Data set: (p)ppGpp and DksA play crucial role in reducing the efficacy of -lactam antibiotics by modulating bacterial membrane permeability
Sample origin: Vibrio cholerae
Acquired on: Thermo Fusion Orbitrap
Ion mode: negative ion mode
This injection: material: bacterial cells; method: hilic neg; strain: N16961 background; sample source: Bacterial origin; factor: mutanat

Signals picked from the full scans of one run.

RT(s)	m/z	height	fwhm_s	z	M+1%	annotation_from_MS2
363	302.5337	5.5e4	5	-	-
365	146.0458	1.7e7	9	1	5	C5H8NO4-
365	128.0352	1.9e6	9	1	5
365	133.0141	1.2e6	14	1	4	Malic acid, C4H6O5 [M-H]-
365	102.0559	8.8e5	9	1	4
365	331.0551	5.7e5	7	-	-
365	369.0109	1.8e5	7	-	-
365	306.0767	1.5e5	7	-	-
365	246.0620	1.4e5	7	-	-
365	315.0812	1.1e5	7	-	-
365	184.0017	1.0e5	9	-	-
365	165.0192	6.9e4	46	-	-
365	244.0230	6.4e4	7	-	-
365	147.0427	6.4e4	7	-	-
365	406.5429	6.2e4	7	2	29
365	228.0515	6.0e4	7	-	-
366	488.1623	2.3e6	7	1	19
366	247.0937	3.0e5	11	1	9	C9H15N2O6-
366	544.0490	5.8e4	7	-	-
368	96.9599	3.2e5	7	-	-
368	439.0765	2.1e5	7	-	-
368	134.8945	1.8e5	21	-	-
368	565.0480	1.7e5	7	1	16	Uridine diphosphate glucose, C15H24N2O17P2 [M-H]-
368	132.0301	1.5e5	7	-	-
368	118.0508	1.4e5	12	-	-	C4H8NO3-
368	459.6836	1.0e5	7	2	42
368	431.1044	8.9e4	7	-	-
368	330.0611	7.2e4	12	-	-
368	451.0184	5.9e4	9	-	-
368	474.1466	5.7e4	7	-	-
368	136.8916	5.7e4	23	-	-
368	318.0597	5.6e4	7	-	-
370	341.1091	2.6e6	9	1	14
370	401.1302	2.0e6	9	1	16
370	377.0858	2.0e6	11	1	14
370	346.0560	1.3e6	11	1	11
370	595.6637	7.0e5	7	2	49
370	233.0780	6.0e5	9	1	9	C8H13N2O6-
370	513.1227	3.9e5	7	1	15
370	387.1146	3.0e5	9	1	12
370	404.1047	2.1e5	9	1	13
370	618.0858	1.4e5	9	1	19	C17H26N5O16P2-
370	98.0246	1.3e5	12	1	4
370	575.1944	1.2e5	7	-	-
370	499.1073	1.2e5	9	1	16
370	688.1725	9.3e4	7	1	27
370	511.1071	7.4e4	7	-	-
370	166.9750	6.1e4	9	-	-
370	719.2023	6.0e4	7	-	-
370	475.1307	5.8e4	9	1	17
372	171.0063	1.1e6	11	1	3	C3H8O6P-
372	323.0288	2.7e5	11	1	10
372	535.0846	2.2e5	9	2	34
372	275.0887	1.5e5	7	1	12	C10H15N2O7-
374	217.0830	1.4e5	7	-	-	C8H13N2O5-
374	229.0120	1.2e5	11	-	-
375	243.0988	1.4e5	7	-	-	C10H15N2O5-
375	300.0492	1.3e5	9	-	-
375	138.9800	1.1e5	14	-	-	C2H4O5P-
375	290.0996	5.7e4	7	-	-
377	426.0224	2.2e5	16	1	11
377	145.0617	1.8e5	7	-	-	C5H9N2O3-
377	402.9951	5.8e4	14	1	13
379	259.0226	8.4e5	12	1	7
379	362.0509	3.7e5	11	1	9
379	322.0447	2.0e5	11	1	10
379	289.0332	5.7e4	12	-	-
381	78.9589	4.7e5	14	-	-
381	184.9856	4.3e5	14	1	3	C3H6O7P-
381	356.9995	1.9e5	9	1	9	C6H15O13P2-
381	154.9750	1.1e5	12	-	-
381	131.0461	7.0e4	11	-	-
381	111.0086	6.4e4	12	-	-
382	96.9695	2.5e6	14	-	-	H2O4P-
382	191.0197	7.3e5	12	1	7	Citric acid, C6H8O7 [M-H]-
382	194.9465	6.5e5	11	-	-
382	214.0486	4.6e5	9	1	5	C5H13NO6P-
382	176.9359	2.8e5	11	-	-
382	611.1450	2.0e5	7	1	24
382	232.9025	1.8e5	14	-	-
382	305.0689	1.8e5	7	2	20
382	330.8795	1.6e5	16	-	-
382	292.9236	1.3e5	11	-	-
382	428.8564	9.0e4	12	-	-
382	368.8354	7.8e4	18	-	-
382	466.8123	6.5e4	14	-	-
382	196.8949	6.5e4	9	-	-
382	312.0257	5.6e4	7	-	-
382	564.7893	5.6e4	11	-	-
384	174.0883	6.2e4	9	-	-
384	178.9726	5.5e4	23	-	-
386	187.1088	2.5e5	11	1	9	C8H15N2O3-
386	460.2052	1.1e5	7	-	-	C18H30N5O9-
388	389.1680	7.8e4	7	-	-	C15H25N4O8-
388	289.1156	7.8e4	7	-	-
390	154.0621	2.2e5	30	1	7	C6H8N3O2-
390	170.9021	8.5e4	28	-	-
390	134.8945	8.0e4	18	-	-
391	250.1329	2.2e5	9	1	11
391	274.1774	7.2e4	11	-	-
395	116.9723	5.9e4	11	-	-
398	98.9667	6.9e4	51	-	-
398	108.9018	6.3e4	30	-	-
404	628.1543	6.7e5	7	1	21	C19H32N7O13P2-
404	666.1102	6.9e4	7	1	19
406	134.8945	6.0e4	19	-	-
409	235.0759	1.3e5	9	1	8
411	155.0016	7.3e4	53	-	-
411	116.9723	7.0e4	19	-	-
414	665.2152	7.1e4	7	-	-
414	189.0880	6.3e4	7	-	-	C7H13N2O4-
416	158.9699	6.4e4	7	-	-
418	252.8926	5.6e4	11	-	-
421	294.9032	2.9e5	9	1	5
421	392.8803	2.6e5	7	1	7
421	132.9463	2.3e5	23	-	-
421	490.8573	1.6e5	7	1	11
421	128.9594	1.1e5	9	-	-
421	296.9189	1.1e5	7	-	-
421	134.9433	6.5e4	37	-	-
421	378.8646	5.7e4	7	-	-
423	156.9908	2.2e7	9	1	4
423	142.9751	2.6e6	9	1	3
423	352.9451	1.5e6	7	1	9
423	254.9681	1.1e6	9	1	6
423	310.9345	6.4e5	9	1	6
423	450.9221	5.2e5	7	-	-
423	408.9115	5.0e5	7	1	9
423	338.9294	3.1e5	7	-	-
423	506.8885	2.5e5	7	1	11
423	240.9524	1.7e5	9	-	-
423	548.8993	1.5e5	7	-	-
423	588.8344	1.4e5	7	1	13
423	452.9201	1.4e5	5	-	-
423	436.9065	1.2e5	5	-	-
423	686.8116	1.2e5	5	-	-
423	394.8958	1.1e5	7	-	-
423	340.9276	7.3e4	5	-	-
423	492.8727	6.8e4	7	-	-
423	688.8097	6.0e4	5	-	-
425	336.9712	7.7e5	5	-	-
425	294.9605	3.0e5	5	-	-
427	320.9972	2.1e6	5	1	8
427	238.9940	9.4e5	7	-	-
427	278.9866	4.8e5	5	-	-
427	360.9897	4.5e5	5	-	-
427	306.9815	3.8e5	5	-	-
427	388.9845	3.2e5	5	-	-
427	582.9806	2.2e5	5	-	-
427	224.9783	1.2e5	5	-	-
427	598.9546	7.9e4	5	-	-
427	119.0168	7.1e4	11	-	-
427	240.9922	6.7e4	5	-	-
428	403.0002	1.4e6	7	1	11
428	485.0033	9.1e5	7	1	12
428	567.0065	6.8e5	7	1	13
428	552.9911	1.9e5	5	-	-
428	112.9854	1.9e5	5	-	-
428	590.9679	1.8e5	7	-	-
428	672.9711	1.7e5	7	1	10
428	524.9959	1.4e5	5	-	-
428	634.9940	1.3e5	5	-	-
428	754.9744	1.0e5	11	-	-
428	716.9974	7.1e4	9	-	-
430	124.0015	1.8e5	9	-	-
430	836.9771	8.1e4	11	-	-
432	116.9723	5.4e5	38	-	-
432	280.9788	2.2e5	32	-	-
432	276.9919	1.9e5	27	-	-
432	413.0032	1.5e5	30	1	14
432	495.0063	1.3e5	32	-	-
432	440.9981	1.3e5	30	1	14
432	396.9720	1.0e5	32	-	-
434	362.9819	2.5e5	30	-	-
434	358.9951	1.9e5	29	1	12
434	118.9694	1.8e5	32	-	-
434	680.9582	6.7e4	32	1	37
435	331.0001	2.6e5	32	1	8
435	140.9954	2.1e5	14	-	-
435	248.9970	1.7e5	34	-	-
435	478.9749	1.5e5	32	-	-
435	210.0078	8.2e4	32	-	-
435	605.0046	8.1e4	29	1	20
437	627.9761	1.3e5	29	1	18
437	608.9904	1.3e5	29	1	17
437	141.0358	1.3e5	11	-	-
437	553.9882	6.7e4	25	-	-
437	198.9755	5.8e4	34	-	-
437	825.9763	5.5e4	25	-	-
439	642.9813	2.1e5	29	1	16
439	844.9646	1.6e5	29	1	29
439	860.9957	9.2e4	29	-	-
439	140.5735	8.6e4	25	-	-
439	586.9745	8.5e4	27	-	-
439	446.9820	6.1e4	31	-	-
439	141.1150	5.6e4	18	-	-
441	127.0011	7.7e6	34	1	3
441	291.0076	3.5e6	30	1	8
441	209.0044	1.4e6	32	-	-
441	591.0251	3.2e5	27	-	-
441	560.9780	1.8e5	29	1	16
441	806.9877	1.4e5	29	-	-
441	888.9909	1.4e5	25	-	-
441	614.9863	1.2e5	31	-	-
441	141.0340	1.1e5	32	-	-
441	649.9892	9.7e4	25	-	-
441	762.9616	9.3e4	31	-	-
441	282.9759	8.5e4	30	-	-
441	802.0150	7.8e4	20	-	-
441	532.9832	6.9e4	34	-	-
441	833.4857	6.2e4	22	-	-
441	457.0185	6.2e4	27	-	-
441	743.9734	5.8e4	27	-	-
441	687.0075	5.5e4	29	-	-
443	373.0106	3.1e6	30	1	10
443	345.0157	2.1e6	32	-	-
443	427.0187	1.3e6	31	-	-
443	701.0231	7.2e5	27	1	19
443	119.0348	4.3e5	413	-	-
443	141.0372	3.0e5	20	-	-
443	783.0264	2.7e5	27	1	18
443	926.9681	2.1e5	27	1	24
443	750.9810	1.7e5	25	-	-
443	690.9920	1.6e5	27	-	-
443	778.9927	1.2e5	31	-	-
443	970.9943	1.0e5	25	-	-
443	873.9856	9.9e4	25	-	-
443	854.9979	7.9e4	23	2	58
443	996.9907	6.4e4	18	2	73
443	720.0119	6.3e4	23	-	-
443	905.0118	6.2e4	24	-	-
443	895.9993	6.1e4	23	-	-
443	305.0884	5.9e4	20	-	-
445	410.9875	7.4e5	31	1	10
445	697.9985	3.6e5	24	-	-
445	124.0015	2.9e5	16	-	-
445	658.0004	2.4e5	27	1	21
445	140.5722	1.6e5	21	-	-
445	141.4633	1.5e5	18	-	-
445	791.9825	1.5e5	24	-	-
445	510.0254	1.3e5	31	-	-
445	264.0161	1.2e5	34	1	24
445	657.4986	1.2e5	25	1	14
445	696.9894	1.1e5	31	-	-
445	523.0012	1.1e5	29	-	-
445	731.9924	9.2e4	25	2	52
445	533.9923	8.9e4	27	2	38
445	594.9900	7.6e4	27	2	40
445	472.0369	7.2e4	24	-	-
445	843.0170	7.1e4	22	-	-
445	575.4954	6.7e4	22	-	-
445	955.9888	6.0e4	23	2	70
445	863.0071	5.7e4	16	-	-
446	574.9936	1.4e6	29	1	13
446	492.9905	9.3e5	31	1	13
446	740.0033	2.4e5	24	1	23
446	128.0044	2.2e5	9	-	-
446	141.0011	1.9e5	29	-	-
446	141.0387	1.8e5	7	-	-
446	724.9844	1.8e5	29	-	-
446	444.9850	1.7e5	29	1	11
446	709.9793	1.7e5	27	-	-
446	668.9777	1.7e5	25	1	21
446	944.0081	1.6e5	18	-	-
446	832.9844	1.4e5	23	-	-
446	761.0133	9.6e4	22	-	-
446	925.0200	8.2e4	16	2	56
446	364.9791	7.5e4	32	-	-
446	127.9964	7.4e4	32	-	-
446	751.4828	7.4e4	23	-	-
446	973.5314	7.0e4	18	-	-
446	592.0287	6.3e4	29	-	-
446	140.9175	5.8e4	16	-	-
446	673.0284	5.6e4	27	-	-
448	455.0137	2.1e6	29	1	12
448	537.0168	1.6e6	29	1	15
448	141.0375	2.3e5	14	-	-
448	140.9962	2.2e5	24	-	-
448	141.0322	1.8e5	29	-	-
448	686.0179	1.5e5	18	2	44
448	428.0221	1.5e5	31	-	-
448	526.9880	1.5e5	29	-	-
448	932.5299	1.2e5	14	-	-
448	772.9946	1.1e5	23	1	33
448	809.5246	1.0e5	18	-	-
448	813.9958	8.6e4	22	-	-
448	616.4971	8.5e4	27	-	-
448	947.0328	6.7e4	27	1	30
448	913.0394	6.0e4	14	2	87
448	792.4838	6.0e4	25	-	-
450	141.0168	1.2e8	32	1	4
450	223.0201	1.9e7	31	1	7
450	821.0034	1.0e6	24	1	20
450	619.0199	1.0e6	29	1	18
450	509.0218	9.8e5	31	-	-
450	985.0100	6.4e5	20	1	28
450	780.0019	3.0e5	22	2	47
450	891.0260	2.9e5	16	1	18
450	768.0212	2.6e5	18	1	19
450	862.0046	2.1e5	20	2	56
450	698.5001	1.5e5	22	2	43
450	739.5021	1.3e5	22	-	-
450	865.0297	1.3e5	29	1	27
450	891.5284	1.3e5	14	-	-
450	903.5085	1.2e5	18	-	-
450	914.9873	9.8e4	18	2	60
450	872.0376	6.9e4	18	-	-
452	305.0232	3.6e7	29	1	9
452	387.0263	3.1e7	27	1	11
452	469.0293	2.0e7	24	1	13
452	551.0325	1.5e7	22	1	15
452	633.0355	8.8e6	22	1	16
452	715.0385	5.0e6	22	1	20
452	797.0420	1.6e6	22	1	22
452	656.9969	1.5e6	27	-	-
452	739.0000	1.3e6	25	-	-
452	903.0066	1.0e6	22	1	23
452	879.0453	9.4e5	18	1	22
452	181.0094	5.7e5	34	-	-
452	961.0487	3.8e5	18	1	29
452	615.9955	3.2e5	25	-	-
452	809.0229	3.1e5	18	1	13
452	124.0015	2.7e5	9	-	-
452	850.0245	2.6e5	14	1	25
452	140.9967	2.6e5	9	-	-
452	727.0195	2.5e5	20	-	-
452	932.0278	2.2e5	16	1	17
452	346.0190	2.0e5	32	-	-
452	973.0292	1.7e5	14	1	21
452	838.0437	1.4e5	14	2	53
452	920.0475	1.4e5	14	2	56
452	850.5266	1.3e5	18	2	52
452	821.5055	1.1e5	22	-	-
452	768.5228	1.1e5	18	-	-
452	884.0185	1.0e5	18	-	-
452	727.5214	8.9e4	20	-	-
452	645.0165	8.7e4	13	-	-
452	944.5097	7.8e4	20	-	-
452	879.5474	6.5e4	18	-	-
452	961.5509	6.5e4	18	2	170
452	710.4809	6.2e4	25	-	-
452	756.0404	5.8e4	16	-	-
452	897.5315	5.6e4	25	-	-
454	141.0381	2.5e5	13	-	-
455	263.0127	1.9e6	34	-	-
455	403.0002	9.8e5	7	1	9
455	485.0033	9.2e5	7	1	15
455	567.0064	8.4e5	7	1	16
455	649.0096	5.5e5	7	1	15
455	731.0128	3.5e5	9	1	16
455	128.0044	1.6e5	7	-	-
455	813.0160	1.5e5	5	1	17
455	754.9743	1.2e5	7	-	-
455	552.9908	1.1e5	7	-	-
455	918.9809	1.1e5	5	-	-
455	470.9877	1.1e5	7	-	-
455	388.9846	1.1e5	7	-	-
455	746.9872	9.8e4	5	-	-
455	836.9773	8.8e4	7	-	-
455	705.9865	7.8e4	5	-	-
455	634.9943	7.6e4	7	-	-
455	895.0194	7.0e4	5	-	-
457	320.9971	8.3e5	9	1	9
457	99.0062	6.2e5	39	1	3
457	140.9981	2.0e5	18	-	-
457	360.9897	1.9e5	9	-	-
457	590.9678	1.8e5	7	1	20
457	672.9709	1.7e5	7	-	-
457	442.9928	1.6e5	7	-	-
457	238.9940	1.6e5	7	-	-
457	508.9646	1.4e5	7	-	-
457	278.9866	1.3e5	11	-	-
457	524.9958	1.3e5	7	-	-
457	426.9615	8.0e4	11	-	-
457	306.9817	6.8e4	7	-	-
459	246.9814	2.3e5	9	-	-
459	328.9844	1.8e5	9	-	-
461	344.9584	5.6e4	21	-	-
463	262.9553	7.8e4	35	1	6
464	134.0471	8.2e4	108	-	-	C5H4N5-
507	121.0293	6.5e4	145	-	-
510	145.0981	1.4e6	12	1	6	C6H13N2O2-
510	96.9696	1.9e5	237	-	-	H2O4P-
510	227.1014	9.6e4	12	1	9
510	243.0754	5.8e4	14	1	10
516	173.1043	5.0e5	12	1	7	C6H14N4O2 [M-H]-
516	131.0825	8.6e4	12	1	6
571	89.0242	6.0e4	55	-	-
579	122.0246	6.1e4	106	-	-
595	158.9888	9.0e4	243	-	-
604	157.9941	5.6e4	193	-	-
618	142.9750	1.0e5	237	-	-
627	155.0016	9.8e4	241	-	-
648	122.0246	5.9e4	34	-	-
650	111.0198	8.3e4	239	-	-
650	121.0293	6.1e4	87	-	-
656	156.9907	1.1e6	243	-	-
657	132.9463	1.2e5	184	-	-
670	122.0246	6.2e4	39	-	-
677	89.0242	6.1e4	110	-	-
